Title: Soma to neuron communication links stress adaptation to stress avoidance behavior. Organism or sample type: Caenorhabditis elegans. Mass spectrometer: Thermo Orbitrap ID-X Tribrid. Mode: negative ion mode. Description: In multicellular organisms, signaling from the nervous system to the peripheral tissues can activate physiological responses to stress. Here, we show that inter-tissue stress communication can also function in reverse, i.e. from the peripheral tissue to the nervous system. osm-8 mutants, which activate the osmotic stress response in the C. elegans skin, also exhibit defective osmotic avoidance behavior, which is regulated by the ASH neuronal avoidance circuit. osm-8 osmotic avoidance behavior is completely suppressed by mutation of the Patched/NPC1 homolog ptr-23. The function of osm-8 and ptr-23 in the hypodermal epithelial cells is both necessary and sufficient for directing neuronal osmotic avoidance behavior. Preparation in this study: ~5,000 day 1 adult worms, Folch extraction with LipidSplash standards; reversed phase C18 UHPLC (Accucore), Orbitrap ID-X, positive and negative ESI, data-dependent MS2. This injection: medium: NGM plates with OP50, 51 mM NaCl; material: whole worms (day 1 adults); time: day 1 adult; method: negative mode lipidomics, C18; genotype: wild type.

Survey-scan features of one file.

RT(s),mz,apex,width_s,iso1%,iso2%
897,812.5795,2.3e5,11,46,-
897,274.1012,6.2e4,65,-,-
897,766.5682,5.4e4,8,-,-
898,812.5417,2.5e5,11,45,-
898,874.5562,1.2e5,6,-,-
898,1462.0851,1.2e5,6,92,-
898,927.6748,1.0e5,6,-,-
898,854.6268,8.8e4,6,-,-
898,759.5624,7.9e4,8,-,-
898,545.3327,5.5e4,35,-,-
900,776.5798,5.4e5,8,48,-
900,820.6060,3.8e5,9,45,-
900,847.6529,3.0e5,9,70,43
900,816.5749,2.5e5,11,42,-
900,945.6323,1.3e5,6,-,-
900,598.5163,1.1e5,8,-,-
901,649.5040,1.6e5,11,-,-
901,808.5464,1.4e5,6,-,-
901,908.6374,1.2e5,6,33,-
901,427.2334,7.5e4,44,-,-
901,589.3228,6.1e4,237,-,-
901,678.4947,5.4e4,9,-,-
901,519.3171,5.3e4,62,-,-
903,672.5780,5.0e5,8,52,-
903,612.5567,3.1e5,8,42,-
903,850.5570,1.4e5,9,47,-
903,675.5517,7.1e4,8,-,-
903,535.3122,5.7e4,46,-,-
903,499.2908,5.2e4,76,-,-
904,748.3853,1.9e5,8,-,-
904,899.6455,1.4e5,11,50,-
904,690.4947,1.3e5,9,69,-
904,611.4887,1.2e5,8,-,-
904,272.1219,6.5e4,29,-,-
904,325.2746,5.8e4,155,-,-
904,835.6533,5.5e4,9,-,-
906,966.6401,7.5e4,8,-,-
906,834.5606,7.3e4,8,-,-
906,716.5683,7.0e4,9,-,-
906,673.5042,6.9e4,6,-,-
906,749.5352,6.3e4,6,-,-
907,638.5077,1.6e5,15,-,-
907,776.5586,1.5e5,6,43,-
907,257.2395,5.5e4,120,-,-
907,441.3217,5.4e4,12,-,-
909,745.5381,1.7e5,8,-,-
909,843.6917,1.5e5,8,-,-
909,395.3890,1.2e5,6,-,-
909,339.2537,5.5e4,120,-,-
910,851.6758,2.4e5,8,-,-
910,896.6374,1.8e5,8,54,-
910,871.6508,1.5e5,6,-,-
910,355.1758,1.0e5,35,-,-
910,365.2672,6.2e4,14,-,-
910,316.1481,5.5e4,151,-,-
910,844.6056,5.3e4,8,-,-
912,832.5466,2.9e5,8,-,-
912,1408.1430,2.6e5,6,-,-
912,797.6114,1.7e5,6,-,-
912,769.5793,1.5e5,8,-,-
912,774.5648,1.4e5,6,-,-
912,842.5899,9.0e4,11,-,-
912,395.1918,6.2e4,67,-,-
912,501.2337,6.1e4,204,-,-
912,873.6680,5.9e4,6,-,-
912,509.2599,5.7e4,40,-,-
913,637.5044,4.1e5,15,-,-
913,691.5642,3.7e5,6,48,30
913,815.5701,2.2e5,6,-,-
913,777.6240,2.0e5,6,62,-
913,801.6450,1.9e5,8,50,-
913,655.5857,1.9e5,6,-,-
913,701.5930,1.4e5,6,-,-
913,503.2494,9.7e4,108,-,-
913,829.6404,8.1e4,6,-,-
915,780.5537,2.8e5,9,42,-
915,815.5435,1.5e5,9,-,-
915,802.5957,1.4e5,6,34,-
915,429.2489,9.2e4,87,-,-
915,547.3121,8.0e4,33,-,-
915,315.2175,7.1e4,336,-,-
915,801.5835,6.6e4,8,-,-
915,369.2279,5.6e4,41,-,-
916,742.5385,5.3e5,8,56,-
916,814.5958,3.6e5,8,43,-
916,1413.1495,2.4e5,8,-,-
916,704.5100,1.7e5,9,43,-
916,743.6047,1.3e5,8,57,-
916,850.6289,9.2e4,14,54,-
918,713.5930,3.0e5,6,-,-
918,613.4863,2.5e5,6,-,-
919,770.6130,5.6e5,8,48,14
919,820.6062,3.1e5,9,58,-
919,929.6558,2.7e5,14,53,24
919,773.6138,2.1e5,8,-,-
919,847.7068,1.8e5,9,-,-
919,838.5568,1.8e5,12,58,-
919,1488.0987,1.7e5,6,106,-
919,847.6959,1.3e5,8,-,-
919,833.6099,1.3e5,8,-,-
